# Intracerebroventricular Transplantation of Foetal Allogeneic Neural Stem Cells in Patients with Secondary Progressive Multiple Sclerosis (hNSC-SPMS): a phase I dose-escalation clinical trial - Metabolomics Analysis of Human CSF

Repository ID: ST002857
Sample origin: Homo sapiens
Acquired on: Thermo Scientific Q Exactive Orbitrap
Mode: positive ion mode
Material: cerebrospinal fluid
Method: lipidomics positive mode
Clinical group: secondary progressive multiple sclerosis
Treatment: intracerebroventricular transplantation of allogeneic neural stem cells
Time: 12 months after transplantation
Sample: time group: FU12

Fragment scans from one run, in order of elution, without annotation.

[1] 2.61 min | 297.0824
73.0478, 7; 91.0579, 24; 183.0962, 6; 225.0440, 9; 256.2631, 10; 266.9988, 19; 281.0513, 23; 283.0298, 100

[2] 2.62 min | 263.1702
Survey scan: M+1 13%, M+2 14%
101.0091, 7; 104.9932, 6; 119.0192, 100; 137.0295, 66; 161.0403, 9; 161.0661, 96; 179.0523, 7; 179.0763, 71

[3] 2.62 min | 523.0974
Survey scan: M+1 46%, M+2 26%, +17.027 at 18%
56.9780, 13; 68.8815, 14; 73.0476, 17; 91.0579, 100; 181.9195, 16; 259.8281, 16; 359.0286, 24

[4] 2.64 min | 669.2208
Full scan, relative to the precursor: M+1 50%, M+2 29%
59.0613, 100; 60.9328, 21; 70.0483, 17; 91.0578, 46; 167.0546, 25; 228.8106, 21

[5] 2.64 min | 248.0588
104.9927, 34; 141.8902, 29; 150.9398, 27; 202.1000, 32; 225.0436, 100

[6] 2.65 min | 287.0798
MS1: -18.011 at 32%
58.0708, 75; 59.7147, 82; 64.6333, 82; 64.8145, 71; 79.1510, 82; 114.3031, 96; 267.9105, 100; 284.8331, 91

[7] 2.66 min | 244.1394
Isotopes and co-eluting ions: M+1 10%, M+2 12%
79.1085, 2; 101.0091, 10; 119.0192, 100; 137.0296, 61; 142.0350, 70; 156.1335, 3; 160.0455, 36; 161.0432, 4
161.0659, 96; 179.0526, 3; 179.0763, 82; 184.0829, 4; 203.1127, 4

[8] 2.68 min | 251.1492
52.0647, 7; 127.8344, 10; 135.0806, 28; 149.0231, 14; 167.0557, 100; 209.1021, 22; 232.0372, 10

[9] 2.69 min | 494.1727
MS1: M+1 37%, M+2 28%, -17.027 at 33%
50.8147, 49; 60.7552, 62; 93.3021, 67; 108.1681, 63; 154.2472, 68; 239.8221, 76; 382.6087, 71; 491.0191, 100

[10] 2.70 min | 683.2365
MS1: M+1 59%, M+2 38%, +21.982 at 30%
59.0613, 100; 131.9441, 9; 243.9173, 10; 398.0757, 9; 405.9713, 9; 605.7882, 9; 610.1839, 8; 627.9886, 8
653.2958, 9

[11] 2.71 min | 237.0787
59.3953, 19; 68.1492, 20; 79.8345, 21; 101.3269, 21; 102.6149, 21; 105.4715, 24; 150.2630, 20; 162.6038, 22
188.3819, 20; 237.0794, 100

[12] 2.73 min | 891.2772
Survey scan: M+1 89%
82.6096, 78; 82.7949, 91; 107.5934, 91; 108.1962, 86; 115.3225, 92; 139.4006, 85; 144.6965, 99; 177.8336, 100
295.8057, 93

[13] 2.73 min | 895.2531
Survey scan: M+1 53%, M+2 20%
76.4703, 97; 90.0932, 86; 92.1619, 100; 119.1266, 85; 143.5589, 89; 182.7658, 94; 502.0379, 98

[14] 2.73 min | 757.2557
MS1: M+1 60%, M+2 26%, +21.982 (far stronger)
59.0613, 100; 68.8941, 35; 184.0745, 48; 410.4128, 58; 681.0793, 56

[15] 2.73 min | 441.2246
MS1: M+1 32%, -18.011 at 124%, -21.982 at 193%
296.2140, 85; 379.7165, 81; 385.6774, 100; 428.6967, 92; 441.2301, 96

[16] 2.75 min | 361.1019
51.0211, 24; 75.0336, 26; 105.8784, 28; 113.8935, 28; 117.9482, 30; 258.9965, 34; 277.0079, 100

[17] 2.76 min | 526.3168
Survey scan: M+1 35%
52.0645, 78; 113.0859, 90; 132.0732, 100; 394.2164, 95

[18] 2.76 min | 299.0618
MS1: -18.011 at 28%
231.1822, 7; 271.8650, 7; 285.0272, 23; 299.0611, 100

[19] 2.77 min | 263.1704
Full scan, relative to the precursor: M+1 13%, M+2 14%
63.9066, 3; 91.0701, 4; 101.0093, 6; 104.9933, 5; 117.8372, 4; 119.0193, 94; 137.0294, 69; 161.0408, 18
161.0659, 100; 179.0521, 13; 179.0764, 75; 181.1080, 4; 184.0799, 4; 203.1133, 6

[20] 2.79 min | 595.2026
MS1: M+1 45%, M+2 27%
59.0613, 100; 71.9106, 34; 78.0439, 41; 92.9803, 35; 107.0210, 34; 232.2146, 39; 560.7300, 42

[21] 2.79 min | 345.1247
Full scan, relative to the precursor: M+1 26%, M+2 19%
67.6139, 8; 74.1113, 10; 103.1595, 10; 193.2123, 11; 261.0298, 100

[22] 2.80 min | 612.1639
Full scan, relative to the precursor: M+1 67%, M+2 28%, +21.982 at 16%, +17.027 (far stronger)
57.9436, 62; 66.8909, 60; 91.0578, 100; 93.8825, 61; 97.0516, 53; 167.0261, 65; 192.8699, 71; 482.9191, 68
514.3104, 75

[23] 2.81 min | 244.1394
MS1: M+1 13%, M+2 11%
101.0091, 5; 109.0959, 2; 119.0191, 100; 124.0256, 3; 137.0294, 75; 140.8768, 2; 141.8565, 2; 142.0350, 62
160.0454, 36; 161.0412, 5; 161.0658, 84; 179.0523, 4; 179.0763, 78; 203.1134, 3; 218.1550, 2

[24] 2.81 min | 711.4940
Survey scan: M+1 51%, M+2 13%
55.9599, 52; 59.0613, 100; 71.0986, 46; 113.1156, 51; 118.1062, 58; 126.0252, 60; 138.0892, 51; 444.9129, 66
618.4884, 70

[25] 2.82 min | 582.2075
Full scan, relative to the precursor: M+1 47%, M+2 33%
64.0769, 53; 73.9140, 49; 89.0911, 51; 149.1499, 55; 171.1260, 60; 194.0257, 54; 237.0784, 100; 315.9521, 61

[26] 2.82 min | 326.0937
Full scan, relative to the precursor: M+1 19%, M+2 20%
77.0727, 26; 113.9349, 26; 194.9070, 28; 253.8369, 31; 261.0302, 100

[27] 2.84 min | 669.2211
59.0612, 100; 198.8712, 54; 556.9982, 59; 591.5281, 66

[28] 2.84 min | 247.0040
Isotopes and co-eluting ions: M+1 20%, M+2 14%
51.9406, 16; 60.0854, 19; 104.9926, 100; 124.0871, 58; 140.0046, 34; 172.1958, 23

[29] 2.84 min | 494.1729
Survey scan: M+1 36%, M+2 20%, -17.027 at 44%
95.4041, 81; 127.5156, 81; 197.4196, 79; 321.9983, 100; 413.0931, 86

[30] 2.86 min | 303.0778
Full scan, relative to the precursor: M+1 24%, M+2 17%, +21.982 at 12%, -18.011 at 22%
53.0226, 54; 53.9775, 62; 58.0489, 49; 58.0517, 57; 63.0167, 52; 69.0348, 58; 89.1215, 67; 197.0458, 70
261.0308, 100; 299.8519, 76

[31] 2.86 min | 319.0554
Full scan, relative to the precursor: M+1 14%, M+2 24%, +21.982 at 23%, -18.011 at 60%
54.1622, 63; 59.4944, 72; 63.1762, 72; 69.2279, 72; 142.6356, 100; 216.9637, 84

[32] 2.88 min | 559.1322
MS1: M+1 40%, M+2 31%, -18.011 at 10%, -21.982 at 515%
66.0441, 56; 85.9333, 67; 90.0199, 74; 318.2184, 100

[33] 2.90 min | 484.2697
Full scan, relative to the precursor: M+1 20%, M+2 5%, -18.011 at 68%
135.0805, 84; 209.1171, 100; 220.2295, 25; 251.1545, 26; 325.9837, 28

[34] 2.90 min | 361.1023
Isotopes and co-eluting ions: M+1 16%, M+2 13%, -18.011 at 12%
51.9662, 17; 63.0850, 17; 71.0799, 18; 82.9174, 19; 86.0653, 21; 87.8731, 20; 179.9815, 24; 239.7298, 20
258.9978, 35; 277.0081, 100

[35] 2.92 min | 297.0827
53.0227, 6; 91.0579, 21; 124.0419, 6; 220.0718, 6; 225.0428, 15; 256.2618, 15; 266.9980, 14; 281.0520, 29
283.0303, 100

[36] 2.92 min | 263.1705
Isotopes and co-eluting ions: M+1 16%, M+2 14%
101.0091, 9; 103.9884, 3; 104.9924, 3; 119.0192, 98; 137.0297, 59; 138.1308, 2; 161.0407, 18; 161.0658, 100
162.8556, 2; 179.0520, 11; 179.0764, 68; 203.1132, 4; 221.1245, 3

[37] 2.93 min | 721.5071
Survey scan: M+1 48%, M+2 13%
59.0612, 100; 83.9983, 20; 103.1390, 25; 147.8180, 23; 237.2600, 26; 238.1965, 27; 324.1995, 22; 350.0222, 22
507.7408, 24

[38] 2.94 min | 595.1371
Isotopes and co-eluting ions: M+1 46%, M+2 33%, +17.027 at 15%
59.0614, 34; 72.0229, 21; 73.0477, 25; 91.0580, 100; 167.0552, 50; 277.0053, 26; 338.1052, 24; 448.8716, 26

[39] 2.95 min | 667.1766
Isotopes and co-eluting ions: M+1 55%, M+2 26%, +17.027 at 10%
58.9781, 57; 62.9338, 61; 91.0576, 100; 105.9879, 76; 109.0721, 67; 193.8375, 84; 225.0335, 72; 605.8844, 86

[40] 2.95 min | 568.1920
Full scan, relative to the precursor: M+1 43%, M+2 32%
67.0835, 89; 68.9000, 68; 265.7333, 90; 378.2260, 100

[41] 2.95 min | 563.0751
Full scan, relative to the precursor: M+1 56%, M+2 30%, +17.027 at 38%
51.9555, 60; 58.9719, 65; 91.0581, 100; 141.0972, 89; 248.2698, 78

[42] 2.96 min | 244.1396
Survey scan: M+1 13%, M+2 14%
101.0088, 8; 119.0192, 100; 124.0250, 3; 137.0295, 74; 142.0350, 66; 160.0456, 35; 161.0412, 5; 161.0659, 86
179.0764, 82; 184.0821, 6; 203.1130, 2; 221.1240, 3

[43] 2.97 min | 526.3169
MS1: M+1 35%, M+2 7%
51.8269, 70; 77.6437, 90; 78.9397, 74; 177.4240, 95; 214.7385, 97; 287.9725, 100

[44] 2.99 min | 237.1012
54.5292, 75; 60.6763, 83; 101.6329, 95; 140.0286, 100

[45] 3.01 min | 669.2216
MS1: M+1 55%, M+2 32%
51.9037, 45; 59.0612, 100; 208.9625, 58; 536.8052, 59; 650.3506, 77

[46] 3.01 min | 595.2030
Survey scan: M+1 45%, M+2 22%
52.0260, 66; 59.0611, 100; 73.0186, 81; 402.0524, 80; 459.2221, 82; 557.7181, 93

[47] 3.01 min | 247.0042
104.9928, 100; 121.9940, 46; 124.0872, 72; 140.0044, 50; 163.0201, 37; 182.0505, 56; 205.9869, 38

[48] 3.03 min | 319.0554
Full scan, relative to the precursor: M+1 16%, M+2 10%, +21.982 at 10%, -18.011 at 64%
71.8880, 99; 114.4103, 90; 167.9561, 100; 168.5289, 98; 169.2218, 97; 220.8341, 97

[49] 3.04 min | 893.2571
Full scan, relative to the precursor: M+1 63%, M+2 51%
80.0002, 75; 128.0581, 80; 129.8632, 83; 236.8197, 96; 388.2095, 100; 572.6018, 83

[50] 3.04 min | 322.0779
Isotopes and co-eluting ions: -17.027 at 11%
53.9873, 19; 134.0121, 27; 140.0851, 22; 200.2352, 23; 299.0612, 100

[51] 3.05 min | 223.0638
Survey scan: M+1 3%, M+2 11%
68.9711, 10; 91.0581, 16; 138.9891, 11; 223.0632, 100

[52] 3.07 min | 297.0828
59.9038, 6; 62.9368, 8; 81.8973, 6; 86.0386, 7; 91.0579, 22; 134.9429, 8; 225.0438, 14; 227.0189, 8
256.2638, 25; 266.9994, 17; 281.0511, 22; 283.0304, 100

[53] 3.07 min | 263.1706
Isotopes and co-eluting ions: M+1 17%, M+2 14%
75.9231, 2; 81.1007, 2; 101.0085, 9; 101.9503, 3; 104.9929, 3; 119.0192, 100; 137.0296, 69; 143.0553, 3
161.0403, 23; 161.0659, 96; 179.0520, 16; 179.0763, 80; 203.1130, 4; 221.1228, 3

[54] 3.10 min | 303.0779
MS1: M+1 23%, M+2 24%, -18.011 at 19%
50.4915, 80; 78.2617, 88; 90.0382, 97; 91.5244, 83; 92.9864, 83; 121.4319, 85; 125.8148, 98; 186.5442, 93
187.4513, 87; 211.4007, 94; 261.0321, 100

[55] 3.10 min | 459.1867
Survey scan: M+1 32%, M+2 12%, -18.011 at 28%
54.0355, 45; 65.0840, 56; 68.1018, 52; 97.1303, 57; 214.9090, 67; 380.9531, 64; 381.6597, 74; 399.1658, 100

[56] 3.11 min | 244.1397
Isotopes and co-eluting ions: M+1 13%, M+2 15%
101.0088, 9; 119.0192, 100; 124.0251, 3; 137.0295, 65; 142.0350, 65; 160.0454, 37; 161.0419, 10; 161.0658, 91
179.0515, 6; 179.0763, 82; 184.0817, 5; 202.0922, 2

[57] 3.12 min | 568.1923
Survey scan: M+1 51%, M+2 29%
52.9692, 44; 82.9152, 54; 120.8325, 62; 165.1328, 62; 288.0792, 71; 299.0641, 100; 305.1126, 63; 357.2243, 63
367.7741, 67; 375.8236, 62

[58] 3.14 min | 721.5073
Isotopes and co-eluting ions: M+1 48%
59.0613, 100; 137.8908, 63; 412.9234, 84; 572.6450, 87; 645.0032, 80

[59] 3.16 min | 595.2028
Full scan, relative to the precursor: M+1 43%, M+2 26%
59.0614, 83; 91.0586, 83; 109.1330, 86; 110.1333, 88; 139.8946, 100; 145.9943, 86

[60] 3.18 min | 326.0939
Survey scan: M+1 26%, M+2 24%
86.0411, 13; 99.0737, 13; 153.0196, 16; 179.9306, 13; 261.0303, 100; 284.2331, 15; 316.9348, 15

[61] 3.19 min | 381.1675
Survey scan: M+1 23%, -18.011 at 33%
88.9876, 80; 135.0768, 83; 157.1971, 74; 289.8391, 74; 350.3888, 71; 375.7649, 100; 381.1648, 91

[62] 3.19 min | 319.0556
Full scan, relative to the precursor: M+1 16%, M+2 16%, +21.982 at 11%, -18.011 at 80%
66.9521, 97; 116.9220, 94; 138.1814, 94; 148.8928, 96; 176.0817, 100

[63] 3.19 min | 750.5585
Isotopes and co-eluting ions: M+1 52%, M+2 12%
88.1127, 100; 126.8558, 43; 610.8843, 42; 638.8788, 54

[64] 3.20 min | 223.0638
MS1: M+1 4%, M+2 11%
60.9876, 9; 90.0637, 11; 91.0579, 18; 135.1211, 11; 136.0065, 14; 138.9895, 15; 190.9886, 11; 207.0333, 19
213.0096, 12; 223.0635, 100

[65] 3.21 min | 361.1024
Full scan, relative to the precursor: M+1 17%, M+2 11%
51.1376, 13; 59.3432, 12; 78.2035, 13; 79.8530, 13; 142.2245, 14; 258.9986, 20; 277.0085, 100

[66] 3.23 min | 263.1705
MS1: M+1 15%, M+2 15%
82.9992, 2; 101.0089, 7; 119.0191, 95; 137.0296, 60; 137.9709, 2; 143.0546, 2; 161.0402, 25; 161.0658, 100
179.0519, 18; 179.0764, 79; 203.1129, 5; 221.1231, 3

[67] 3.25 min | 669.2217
72.9087, 76; 131.8700, 82; 146.8547, 86; 228.7767, 100

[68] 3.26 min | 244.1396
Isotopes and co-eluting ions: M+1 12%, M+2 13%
94.0502, 2; 101.0087, 12; 119.0191, 100; 137.0296, 70; 142.0350, 70; 160.0453, 37; 161.0408, 10; 161.0659, 84
179.0518, 6; 179.0763, 79; 184.0829, 2; 202.0929, 2

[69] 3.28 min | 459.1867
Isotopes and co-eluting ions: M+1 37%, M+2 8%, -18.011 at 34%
72.0679, 39; 88.9808, 33; 164.0249, 39; 249.2809, 44; 361.1490, 39; 399.1643, 100; 410.8158, 40

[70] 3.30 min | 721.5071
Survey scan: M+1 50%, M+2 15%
59.0612, 100; 211.1407, 45; 345.4231, 44; 703.9161, 43

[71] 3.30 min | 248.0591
59.0726, 56; 102.0544, 68; 221.0569, 66; 225.0422, 100

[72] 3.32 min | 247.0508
104.9928, 72; 121.9933, 46; 122.8869, 23; 124.0872, 75; 140.0042, 50; 163.0206, 37; 164.0402, 35; 182.0262, 40
182.0503, 44; 205.0063, 28; 205.9879, 100

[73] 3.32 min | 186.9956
104.9927, 100; 121.9938, 26; 140.0043, 49

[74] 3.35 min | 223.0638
56.9899, 10; 68.8998, 12; 100.8807, 11; 154.1957, 13; 171.9743, 13; 223.0630, 100
